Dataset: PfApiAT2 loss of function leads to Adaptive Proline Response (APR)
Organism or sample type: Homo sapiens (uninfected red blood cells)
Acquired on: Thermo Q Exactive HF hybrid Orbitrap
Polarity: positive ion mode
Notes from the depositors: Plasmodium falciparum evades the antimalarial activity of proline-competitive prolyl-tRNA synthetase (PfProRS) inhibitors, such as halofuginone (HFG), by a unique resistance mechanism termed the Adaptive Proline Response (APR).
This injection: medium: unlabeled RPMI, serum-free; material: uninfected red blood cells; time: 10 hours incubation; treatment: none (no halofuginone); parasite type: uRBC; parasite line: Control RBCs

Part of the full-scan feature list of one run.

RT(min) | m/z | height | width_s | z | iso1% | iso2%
0.38 | 212.074 | 1.3e6 | 1 | 1 | 10 | 12
0.38 | 159.030 | 7.2e5 | 2 | 1 | 6 | -
0.38 | 101.071 | 6.4e5 | 2 | - | - | -
0.38 | 236.071 | 5.9e5 | 1 | - | - | -
0.38 | 210.058 | 4.8e5 | 1 | - | - | -
0.38 | 160.022 | 4.7e5 | 2 | - | - | -
0.38 | 116.082 | 4.1e5 | 1 | - | - | -
0.38 | 170.026 | 3.2e5 | 1 | - | - | -
0.38 | 196.170 | 1.6e6 | 86 | 1 | 13 | -
0.38 | 118.065 | 1.3e6 | 13 | 1 | 8 | -
0.38 | 130.159 | 1.0e6 | 1 | - | - | -
0.38 | 104.107 | 7.6e5 | 6 | - | - | -
0.38 | 100.112 | 5.9e5 | 8 | 1 | 9 | -
0.38 | 80.948 | 5.7e5 | 2 | - | - | -
0.38 | 103.131 | 5.6e5 | 12 | - | - | -
0.38 | 100.051 | 2.4e5 | 2 | - | - | -
0.38 | 194.154 | 2.3e5 | 80 | 1 | 15 | -
0.38 | 72.081 | 2.1e5 | 4 | - | - | -
0.39 | 107.967 | 3.1e5 | 2 | - | - | -
0.40 | 520.509 | 7.7e5 | 2 | - | - | -
0.40 | 338.341 | 3.2e5 | 2 | - | - | -
0.40 | 630.617 | 3.1e5 | 2 | - | - | -
0.49 | 144.982 | 2.8e5 | 15 | - | - | -
0.49 | 324.076 | 2.8e5 | 21 | - | - | -
0.49 | 334.222 | 2.1e5 | 46 | - | - | -
0.51 | 520.509 | 3.2e5 | 1 | - | - | -
0.57 | 520.509 | 3.7e5 | 2 | - | - | -
0.58 | 296.045 | 1.2e6 | 35 | 1 | 5 | -
0.68 | 520.509 | 3.3e5 | 2 | 1 | 36 | -
0.72 | 100.076 | 2.8e5 | 21 | - | - | -
0.84 | 265.003 | 3.6e5 | 33 | - | - | -
0.84 | 100.076 | 3.4e5 | 8 | - | - | -
0.85 | 520.509 | 3.0e5 | 2 | 1 | 35 | -
0.85 | 75.100 | 3.6e5 | 3 | - | - | -
0.86 | 346.222 | 2.1e5 | 62 | - | - | -
0.88 | 144.982 | 2.8e5 | 23 | - | - | -
0.95 | 272.969 | 3.4e5 | 36 | - | - | -
0.97 | 250.987 | 8.9e5 | 34 | - | - | -
1.02 | 102.128 | 8.9e5 | 2 | - | - | -
1.02 | 520.509 | 2.4e5 | 3 | 1 | 34 | -
1.02 | 144.982 | 2.7e5 | 42 | - | - | -
1.03 | 100.076 | 3.8e5 | 17 | - | - | -
1.06 | 102.128 | 8.8e5 | 2 | - | - | -
1.07 | 185.114 | 2.2e5 | 2 | - | - | -
1.12 | 259.942 | 2.5e5 | 9 | 1 | 9 | -
1.15 | 216.982 | 4.3e5 | 8 | - | - | -
1.15 | 452.931 | 2.4e5 | 7 | - | - | -
1.17 | 233.005 | 6.7e5 | 8 | 1 | 7 | 10
1.17 | 237.960 | 9.4e5 | 8 | - | - | -
1.17 | 217.974 | 5.1e5 | 8 | 1 | 8 | -
1.17 | 261.036 | 4.4e5 | 7 | - | - | -
1.17 | 430.949 | 4.2e5 | 7 | - | - | -
1.17 | 520.509 | 2.9e5 | 3 | 1 | 43 | -
1.18 | 369.351 | 3.5e5 | 6 | 1 | 30 | -
1.18 | 355.063 | 3.6e5 | 7 | 1 | 19 | -
1.30 | 228.196 | 2.2e5 | 51 | - | - | -
1.35 | 230.140 | 5.6e5 | 72 | - | - | -
1.37 | 265.003 | 6.1e5 | 24 | - | - | -
1.37 | 146.081 | 2.6e5 | 48 | - | - | -
1.38 | 166.097 | 2.1e5 | 63 | - | - | -
1.38 | 164.092 | 2.9e5 | 57 | - | - | -
1.41 | 100.076 | 4.3e5 | 19 | - | - | -
1.43 | 272.969 | 2.6e5 | 22 | - | - | -
1.45 | 250.988 | 1.3e6 | 29 | - | - | -
1.51 | 100.076 | 4.1e5 | 4 | - | - | -
1.53 | 100.076 | 4.0e5 | 3 | - | - | -
1.58 | 214.085 | 2.7e5 | 2 | - | - | -
1.58 | 694.612 | 3.2e5 | 3 | 1 | 46 | -
1.60 | 520.509 | 2.3e5 | 1 | 1 | 26 | -
1.61 | 73.715 | 3.0e5 | 1 | - | - | -
1.62 | 73.827 | 2.6e5 | 1 | - | - | -
1.62 | 684.201 | 4.9e5 | 3 | 1 | 58 | 37
1.62 | 758.220 | 3.1e5 | 3 | 1 | 64 | 58
1.62 | 774.279 | 3.0e5 | 4 | 1 | 33 | -
1.62 | 647.458 | 2.4e5 | 3 | 1 | 44 | -
1.64 | 680.479 | 1.8e6 | 4 | 1 | 49 | 13
1.64 | 610.183 | 7.5e5 | 4 | 1 | 54 | 39
1.64 | 73.715 | 3.4e5 | 2 | - | - | -
1.64 | 685.434 | 2.6e5 | 3 | - | - | -
1.64 | 219.174 | 3.0e5 | 5 | - | - | -
1.64 | 736.542 | 2.7e5 | 4 | 1 | 49 | -
1.65 | 73.716 | 9.0e5 | 4 | - | - | -
1.65 | 73.827 | 3.8e5 | 3 | - | - | -
1.65 | 536.165 | 9.5e5 | 3 | 1 | 47 | 26
1.65 | 515.358 | 4.8e5 | 5 | - | - | -
1.65 | 666.463 | 3.9e5 | 4 | 1 | 11 | -
1.65 | 662.588 | 3.1e5 | 4 | 1 | 61 | 17
1.65 | 516.426 | 2.5e5 | 4 | 1 | 30 | -
1.65 | 730.648 | 2.4e5 | 4 | 1 | 57 | 15
1.65 | 607.390 | 2.1e5 | 5 | 1 | 56 | -
1.66 | 70.810 | 6.1e5 | 1 | - | - | -
1.67 | 399.346 | 3.4e5 | 4 | - | - | -
1.67 | 73.716 | 7.3e5 | 3 | - | - | -
1.67 | 594.524 | 5.6e5 | 4 | 1 | 40 | -
1.67 | 371.101 | 2.4e5 | 7 | - | - | -
1.67 | 682.362 | 1.1e6 | 3 | 1 | 48 | 11
1.67 | 70.810 | 8.4e5 | 1 | - | - | -
1.67 | 72.702 | 7.8e5 | 4 | - | - | -
1.67 | 419.315 | 7.4e5 | 6 | 1 | 26 | -
1.67 | 447.346 | 3.5e5 | 4 | 1 | 32 | -
1.67 | 72.701 | 2.7e5 | 4 | - | - | -
1.67 | 70.922 | 2.6e5 | 4 | - | - | -
1.67 | 72.814 | 2.4e5 | 5 | - | - | -
1.68 | 634.649 | 3.1e5 | 4 | - | - | -
1.68 | 70.809 | 3.0e5 | 2 | - | - | -
1.68 | 74.096 | 7.9e5 | 1 | - | - | -
1.68 | 113.133 | 6.1e5 | 2 | - | - | -
1.68 | 462.324 | 5.4e5 | 4 | - | - | -
1.69 | 640.314 | 2.3e5 | 5 | - | - | -
1.69 | 371.315 | 1.6e6 | 5 | 1 | 27 | -
1.70 | 463.331 | 1.6e6 | 4 | 1 | 34 | 8
1.70 | 526.462 | 8.7e5 | 6 | 1 | 35 | -
1.70 | 429.239 | 7.2e5 | 3 | 1 | 23 | -
1.70 | 167.034 | 2.2e6 | 5 | 1 | 9 | -
1.70 | 431.234 | 1.1e6 | 3 | 1 | 28 | 6
1.70 | 71.086 | 9.9e5 | 4 | 1 | 10 | -
1.70 | 113.133 | 7.8e5 | 3 | 1 | 11 | -
1.70 | 190.050 | 7.2e5 | 5 | 1 | 13 | -
1.70 | 560.386 | 4.8e5 | 3 | 1 | 36 | -
1.70 | 479.373 | 3.6e5 | 5 | - | - | -
1.70 | 121.029 | 3.6e5 | 4 | - | - | -
1.70 | 525.253 | 2.8e5 | 2 | 1 | 28 | -
1.71 | 421.284 | 1.8e6 | 4 | 1 | 31 | 5
1.71 | 261.148 | 4.1e5 | 5 | 1 | 19 | -
1.71 | 263.046 | 2.2e5 | 3 | - | - | -
1.71 | 546.346 | 2.2e5 | 3 | 1 | 48 | -
1.71 | 436.341 | 1.2e6 | 4 | - | - | -
1.71 | 377.228 | 9.6e5 | 4 | 1 | 24 | 10
1.71 | 393.206 | 3.9e5 | 4 | 1 | 35 | -
1.71 | 420.277 | 3.8e5 | 4 | - | - | -
1.71 | 518.339 | 3.5e5 | 3 | 1 | 35 | -
1.71 | 545.350 | 3.0e5 | 3 | - | - | -
1.71 | 474.313 | 3.9e5 | 4 | 1 | 32 | -
1.71 | 445.367 | 2.3e5 | 2 | - | - | -
1.71 | 431.379 | 2.2e5 | 4 | - | - | -
1.72 | 437.345 | 4.3e5 | 4 | 1 | 18 | -
1.72 | 425.214 | 3.6e5 | 3 | 1 | 31 | -
1.72 | 273.096 | 3.0e5 | 4 | - | - | -
1.72 | 185.081 | 2.5e5 | 3 | - | - | -
1.72 | 259.154 | 2.3e5 | 4 | - | - | -
1.73 | 172.115 | 2.2e6 | 4 | 1 | 9 | -
1.73 | 329.159 | 1.4e6 | 4 | 1 | 19 | -
1.73 | 379.237 | 5.8e5 | 4 | 1 | 27 | -
1.73 | 139.002 | 2.5e5 | 4 | - | - | -
1.73 | 448.290 | 2.1e5 | 3 | - | - | -
1.74 | 458.399 | 1.5e6 | 5 | 1 | 34 | -
1.74 | 431.351 | 6.7e5 | 4 | 1 | 36 | -
1.74 | 71.086 | 6.2e5 | 2 | - | - | -
1.74 | 420.332 | 2.8e5 | 5 | - | - | -
1.74 | 390.336 | 1.7e6 | 4 | 1 | 28 | -
1.74 | 251.046 | 9.2e5 | 3 | 1 | 14 | -
1.74 | 361.222 | 7.0e5 | 4 | - | - | -
1.74 | 484.254 | 6.6e5 | 3 | 1 | 29 | -
1.74 | 423.362 | 5.0e5 | 4 | - | - | -
1.74 | 313.143 | 4.7e5 | 3 | 1 | 24 | -
1.74 | 441.372 | 4.1e5 | 4 | 1 | 38 | -
1.74 | 345.257 | 3.0e5 | 3 | 1 | 36 | -
1.74 | 369.124 | 2.9e5 | 3 | 1 | 30 | -
1.74 | 231.211 | 2.4e5 | 7 | - | - | -
1.74 | 371.294 | 2.3e5 | 5 | - | - | -
1.74 | 411.171 | 2.2e5 | 3 | - | - | -
1.74 | 389.268 | 2.1e5 | 3 | - | - | -
1.75 | 321.241 | 6.1e5 | 3 | 1 | 22 | -
1.75 | 165.087 | 3.7e5 | 6 | - | - | -
1.75 | 365.135 | 2.4e5 | 2 | - | - | -
1.75 | 365.222 | 6.3e5 | 4 | 1 | 29 | -
1.75 | 373.309 | 6.1e5 | 4 | 1 | 30 | -
1.75 | 343.154 | 5.6e5 | 3 | 1 | 22 | -
1.75 | 205.086 | 4.9e5 | 3 | - | - | -
1.75 | 337.143 | 4.6e5 | 3 | - | - | -
1.75 | 475.297 | 3.8e5 | 3 | 1 | 32 | -
1.75 | 438.321 | 3.4e5 | 3 | 1 | 27 | -
1.75 | 353.268 | 2.6e5 | 3 | - | - | -
1.75 | 179.143 | 2.2e5 | 5 | - | - | -
1.76 | 299.258 | 1.4e6 | 3 | 1 | 23 | -
1.76 | 116.053 | 1.1e6 | 4 | - | - | -
1.76 | 355.299 | 9.2e5 | 3 | 1 | 24 | -
1.76 | 363.214 | 4.3e5 | 3 | - | - | -
1.76 | 122.081 | 3.1e5 | 4 | - | - | -
1.76 | 335.219 | 3.1e5 | 2 | - | - | -
1.76 | 171.138 | 3.0e5 | 3 | - | - | -
1.76 | 604.406 | 2.5e5 | 3 | 1 | 50 | -
1.76 | 348.222 | 2.4e5 | 3 | - | - | -
1.76 | 590.390 | 2.2e5 | 3 | - | - | -
1.76 | 269.226 | 2.1e5 | 6 | - | - | -
1.76 | 330.263 | 9.2e5 | 3 | 1 | 23 | -
1.76 | 321.166 | 4.2e5 | 2 | - | - | -
1.76 | 339.252 | 4.1e5 | 3 | 1 | 33 | -
1.76 | 281.247 | 3.6e5 | 5 | 1 | 28 | -
1.76 | 174.131 | 3.6e5 | 2 | - | - | -
1.76 | 271.226 | 3.3e5 | 3 | - | - | -
1.76 | 327.078 | 3.0e5 | 3 | - | - | -
1.76 | 370.258 | 2.6e5 | 3 | - | - | -
1.76 | 197.154 | 2.2e5 | 3 | - | - | -
1.76 | 576.374 | 2.1e5 | 4 | - | - | -
1.76 | 225.148 | 2.0e6 | 3 | 1 | 16 | -
1.76 | 289.216 | 1.1e6 | 3 | 1 | 25 | -
1.76 | 295.226 | 1.1e6 | 3 | 1 | 18 | -
1.76 | 305.247 | 5.1e5 | 6 | 1 | 25 | -
1.76 | 322.274 | 4.7e5 | 3 | - | - | -
1.76 | 297.242 | 4.5e5 | 4 | 1 | 20 | -
1.76 | 277.216 | 3.7e5 | 4 | - | - | -
1.76 | 243.159 | 2.7e5 | 4 | - | - | -
1.76 | 269.247 | 2.3e5 | 3 | - | - | -
1.77 | 313.237 | 1.4e6 | 4 | 1 | 20 | -
1.77 | 287.236 | 5.7e5 | 6 | 1 | 24 | -
1.77 | 347.219 | 1.3e6 | 3 | - | - | -
1.77 | 149.060 | 2.1e5 | 4 | - | - | -
1.78 | 279.231 | 7.8e5 | 6 | 1 | 20 | -
1.78 | 370.295 | 2.8e5 | 4 | - | - | -
1.78 | 531.407 | 1.1e6 | 3 | 1 | 36 | -
1.78 | 542.207 | 2.9e5 | 5 | - | - | -
1.78 | 553.390 | 2.8e5 | 2 | - | - | -
1.78 | 481.313 | 2.7e5 | 4 | 1 | 30 | -
1.78 | 294.951 | 2.5e5 | 5 | - | - | -
1.78 | 427.304 | 2.4e5 | 3 | - | - | -
1.79 | 430.376 | 1.2e6 | 8 | - | - | -
1.79 | 594.160 | 9.9e5 | 3 | 1 | 35 | -
1.79 | 81.070 | 4.3e5 | 2 | - | - | -
1.79 | 415.357 | 3.4e5 | 4 | 1 | 26 | -
1.79 | 313.273 | 2.8e5 | 5 | - | - | -
1.79 | 525.180 | 2.8e5 | 4 | 1 | 28 | -
1.79 | 441.320 | 2.7e5 | 5 | - | - | -
1.79 | 476.358 | 2.7e5 | 3 | 1 | 34 | -
1.79 | 413.377 | 2.6e5 | 2 | - | - | -
1.79 | 463.378 | 2.5e5 | 6 | 1 | 42 | -
1.79 | 469.365 | 2.3e5 | 3 | - | - | -
1.79 | 411.361 | 2.3e5 | 4 | - | - | -
1.79 | 323.175 | 2.2e5 | 5 | - | - | -
1.79 | 95.085 | 3.3e5 | 3 | - | - | -
1.79 | 599.115 | 2.5e5 | 3 | 1 | 36 | -
1.80 | 395.366 | 1.4e6 | 3 | 1 | 30 | -
1.80 | 383.330 | 1.2e6 | 5 | 1 | 33 | -
1.80 | 257.226 | 8.4e5 | 3 | 1 | 24 | -
1.80 | 659.288 | 4.9e5 | 3 | - | - | -
1.80 | 313.289 | 3.9e5 | 3 | - | - | -
1.80 | 163.148 | 3.8e5 | 6 | - | - | -
1.80 | 215.978 | 3.1e5 | 3 | - | - | -
1.80 | 413.289 | 2.3e5 | 2 | - | - | -
1.80 | 265.003 | 2.1e6 | 4 | - | - | -
1.80 | 161.132 | 1.9e6 | 3 | 1 | 15 | -
1.80 | 383.366 | 1.8e6 | 3 | - | - | -
1.80 | 175.148 | 1.3e6 | 3 | 1 | 14 | -
1.80 | 147.117 | 1.3e6 | 3 | 1 | 16 | -
1.80 | 135.117 | 1.2e6 | 3 | - | - | -
1.80 | 121.102 | 1.1e6 | 3 | 1 | 11 | -
1.80 | 569.316 | 8.3e5 | 4 | 1 | 43 | -
1.80 | 109.101 | 7.7e5 | 3 | - | - | -
1.80 | 381.351 | 5.4e5 | 3 | - | - | -
1.80 | 229.195 | 5.1e5 | 3 | 1 | 20 | -
1.80 | 233.226 | 4.9e5 | 3 | 1 | 26 | -
1.80 | 95.086 | 4.3e5 | 2 | - | - | -
1.80 | 123.117 | 4.1e5 | 5 | - | - | -
1.80 | 119.086 | 3.9e5 | 4 | - | - | -
1.80 | 133.101 | 3.9e5 | 3 | - | - | -
1.80 | 105.070 | 3.7e5 | 3 | - | - | -
1.80 | 273.257 | 3.6e5 | 3 | - | - | -
1.80 | 227.033 | 3.6e5 | 4 | - | - | -
1.80 | 193.195 | 3.4e5 | 2 | - | - | -
1.80 | 181.949 | 3.0e5 | 4 | - | - | -
1.80 | 271.242 | 2.9e5 | 3 | - | - | -
1.80 | 179.179 | 2.7e5 | 3 | - | - | -
1.80 | 365.320 | 2.6e5 | 4 | - | - | -
1.80 | 387.361 | 2.6e5 | 3 | - | - | -
1.80 | 151.148 | 2.1e5 | 4 | - | - | -
1.80 | 202.038 | 2.1e5 | 4 | - | - | -
1.80 | 259.242 | 5.3e5 | 3 | 1 | 25 | -
1.80 | 619.331 | 2.1e5 | 2 | - | - | -
1.81 | 149.132 | 8.4e5 | 3 | 1 | 15 | -
1.81 | 189.164 | 7.4e5 | 3 | 1 | 13 | -
1.81 | 203.179 | 6.8e5 | 3 | 1 | 24 | -
1.81 | 92.336 | 6.0e5 | 3 | - | - | -
1.81 | 367.336 | 5.8e5 | 3 | 1 | 27 | -
1.81 | 285.257 | 4.9e5 | 3 | 1 | 19 | -
1.81 | 217.195 | 4.5e5 | 3 | - | - | -
1.81 | 165.164 | 2.5e5 | 3 | - | - | -
1.81 | 650.517 | 2.2e5 | 3 | 1 | 52 | -
1.81 | 272.969 | 1.5e6 | 4 | - | - | -
1.81 | 243.210 | 1.4e6 | 3 | 1 | 21 | -
1.81 | 625.178 | 1.3e6 | 2 | 1 | 26 | 53
1.81 | 200.972 | 1.1e6 | 5 | - | - | -
1.81 | 385.346 | 9.0e5 | 4 | 1 | 33 | -
1.81 | 219.211 | 7.6e5 | 3 | - | - | -
1.81 | 182.962 | 6.4e5 | 4 | - | - | -
1.81 | 398.241 | 5.6e5 | 2 | - | - | -
1.81 | 384.370 | 5.3e5 | 3 | - | - | -
1.81 | 205.195 | 5.3e5 | 3 | - | - | -
1.81 | 629.173 | 4.5e5 | 3 | 1 | 41 | -
1.81 | 359.159 | 3.8e5 | 3 | - | - | -
1.81 | 287.273 | 3.8e5 | 3 | 1 | 27 | -
1.81 | 502.243 | 3.5e5 | 4 | 1 | 31 | -
1.81 | 247.242 | 3.3e5 | 3 | - | - | -
1.81 | 215.179 | 3.3e5 | 3 | - | - | -
1.81 | 245.226 | 3.3e5 | 3 | - | - | -
1.81 | 299.273 | 3.1e5 | 3 | - | - | -
1.81 | 323.221 | 2.7e5 | 2 | - | - | -
1.81 | 624.170 | 2.5e5 | 3 | 3 | 109 | -
1.81 | 683.137 | 2.3e5 | 2 | 1 | 51 | -
1.81 | 92.587 | 2.1e5 | 3 | - | - | -
1.82 | 616.175 | 1.1e6 | 3 | 1 | 48 | 14
1.82 | 376.259 | 1.0e6 | 4 | 1 | 27 | -
1.82 | 661.156 | 1.0e6 | 2 | 1 | 46 | -
1.82 | 660.147 | 3.6e5 | 3 | - | - | -
1.82 | 625.319 | 2.9e5 | 3 | - | - | -
1.82 | 381.315 | 2.7e5 | 4 | 1 | 37 | -
1.82 | 395.315 | 2.3e5 | 2 | - | - | -
1.82 | 625.229 | 2.2e5 | 7 | 1 | 54 | -
1.82 | 393.285 | 1.5e6 | 3 | 1 | 22 | -
1.82 | 421.317 | 1.3e6 | 3 | 1 | 21 | -
1.82 | 418.176 | 7.9e5 | 5 | - | - | -
1.82 | 409.331 | 6.1e5 | 2 | 1 | 33 | -
1.82 | 641.223 | 2.6e5 | 2 | 1 | 49 | -
1.83 | 457.329 | 7.3e5 | 2 | 1 | 25 | -
1.83 | 620.363 | 2.9e5 | 3 | 1 | 42 | -
1.83 | 417.336 | 1.5e6 | 3 | 1 | 28 | -
1.83 | 438.158 | 4.3e5 | 3 | 1 | 40 | 43
1.83 | 435.347 | 3.0e5 | 4 | 1 | 34 | -
1.83 | 327.134 | 2.8e5 | 4 | - | - | -
1.84 | 399.325 | 3.2e5 | 6 | - | - | -
1.84 | 484.184 | 2.5e5 | 4 | - | - | -
1.84 | 449.149 | 1.7e6 | 4 | 1 | 25 | -
1.84 | 522.238 | 5.3e5 | 3 | 1 | 24 | -
1.84 | 676.658 | 3.9e5 | 3 | 1 | 42 | -
1.84 | 157.049 | 3.5e5 | 4 | - | - | -
1.84 | 550.269 | 2.4e5 | 3 | - | - | -
1.84 | 658.648 | 2.2e5 | 3 | 1 | 64 | -
1.85 | 674.643 | 8.3e5 | 3 | 1 | 54 | -
1.85 | 656.633 | 6.2e5 | 3 | 1 | 47 | -
1.85 | 654.618 | 3.5e5 | 3 | 1 | 54 | -
1.85 | 345.144 | 3.2e5 | 2 | - | - | -
1.85 | 614.550 | 2.3e5 | 3 | 1 | 50 | -
1.85 | 311.139 | 2.2e5 | 4 | - | - | -
1.85 | 434.208 | 2.1e5 | 3 | - | - | -
1.85 | 279.112 | 1.1e6 | 5 | 1 | 18 | -
1.85 | 277.128 | 7.4e5 | 5 | - | - | -
1.86 | 670.610 | 1.7e6 | 3 | 1 | 43 | -
1.86 | 563.265 | 1.3e6 | 3 | 1 | 42 | 8
1.86 | 203.091 | 4.5e5 | 5 | - | - | -
1.86 | 70.067 | 4.5e5 | 3 | - | - | -
1.86 | 201.164 | 4.2e5 | 7 | 1 | 20 | -
1.86 | 237.185 | 4.0e5 | 5 | - | - | -
1.86 | 343.128 | 2.7e5 | 6 | - | - | -
1.86 | 671.270 | 2.2e5 | 6 | - | - | -
1.86 | 596.540 | 2.2e5 | 3 | - | - | -
1.86 | 668.595 | 1.6e6 | 4 | 1 | 47 | -
1.86 | 329.149 | 8.5e5 | 3 | 1 | 19 | -
1.86 | 448.186 | 7.4e5 | 4 | - | - | -
1.86 | 72.069 | 6.3e5 | 3 | - | - | -
1.86 | 71.845 | 6.2e5 | 3 | - | - | -
1.86 | 655.275 | 6.1e5 | 6 | 1 | 46 | -
1.86 | 672.629 | 6.0e5 | 3 | 1 | 55 | -
1.86 | 634.612 | 5.6e5 | 3 | 1 | 54 | -
1.86 | 616.602 | 5.3e5 | 3 | - | - | -
1.86 | 219.174 | 4.9e5 | 8 | - | - | -
1.86 | 419.180 | 2.8e5 | 5 | - | - | -
1.86 | 71.956 | 2.5e5 | 2 | - | - | -
1.86 | 72.180 | 2.5e5 | 2 | - | - | -
1.86 | 72.067 | 2.2e5 | 3 | - | - | -
1.87 | 597.270 | 2.2e6 | 3 | 1 | 38 | 9
1.87 | 620.597 | 1.9e6 | 3 | 1 | 47 | -
1.87 | 211.109 | 9.4e5 | 3 | 1 | 10 | -
1.87 | 626.586 | 7.2e5 | 3 | 1 | 59 | -
1.87 | 581.239 | 3.5e5 | 3 | 1 | 38 | -
1.87 | 174.149 | 2.7e5 | 4 | - | - | -
1.87 | 470.168 | 2.2e5 | 3 | - | - | -
1.88 | 602.587 | 1.5e6 | 3 | 1 | 48 | 10
1.88 | 644.597 | 9.9e5 | 3 | 1 | 53 | -
1.88 | 98.984 | 5.7e5 | 3 | - | - | -
1.88 | 253.143 | 3.0e5 | 5 | - | - | -
1.88 | 405.165 | 2.8e5 | 2 | - | - | -
1.88 | 617.605 | 2.2e5 | 3 | - | - | -
1.88 | 156.138 | 2.2e5 | 7 | - | - | -
1.88 | 454.173 | 4.3e5 | 5 | 1 | 24 | -
1.88 | 155.047 | 3.4e5 | 3 | - | - | -
1.88 | 303.231 | 2.5e5 | 6 | - | - | -
1.88 | 625.265 | 8.7e5 | 6 | 1 | 36 | -
1.88 | 657.255 | 5.8e5 | 5 | 1 | 40 | 29
1.88 | 326.268 | 3.2e5 | 3 | - | - | -
1.88 | 622.606 | 2.9e5 | 3 | - | - | -
1.88 | 642.579 | 2.4e5 | 4 | - | - | -
1.89 | 432.191 | 1.5e6 | 5 | 1 | 27 | -
1.89 | 508.208 | 1.4e6 | 4 | 1 | 29 | -
1.89 | 401.341 | 8.9e5 | 3 | 1 | 27 | -
1.89 | 618.582 | 3.9e5 | 4 | 1 | 49 | -
1.89 | 600.571 | 3.4e5 | 3 | 1 | 44 | -
1.89 | 496.244 | 2.9e5 | 2 | - | - | -
1.89 | 455.225 | 2.2e5 | 4 | - | - | -
1.89 | 178.086 | 1.3e6 | 3 | 1 | 12 | -
1.89 | 210.112 | 7.1e5 | 3 | 1 | 11 | -
1.90 | 663.242 | 8.2e5 | 4 | 1 | 39 | 12
1.90 | 301.118 | 3.3e5 | 2 | - | - | -
1.90 | 235.133 | 2.2e5 | 5 | - | - | -
1.90 | 633.231 | 6.2e5 | 4 | 1 | 49 | -
1.90 | 391.150 | 2.1e5 | 3 | - | - | -
1.91 | 510.224 | 6.4e5 | 3 | 1 | 36 | -
1.91 | 564.535 | 3.7e5 | 2 | 1 | 37 | -
1.91 | 546.524 | 3.4e5 | 2 | 1 | 41 | -
1.91 | 566.551 | 3.3e5 | 3 | 1 | 40 | -
1.91 | 226.122 | 4.4e5 | 3 | - | - | -
1.91 | 548.541 | 3.6e5 | 2 | 1 | 37 | -
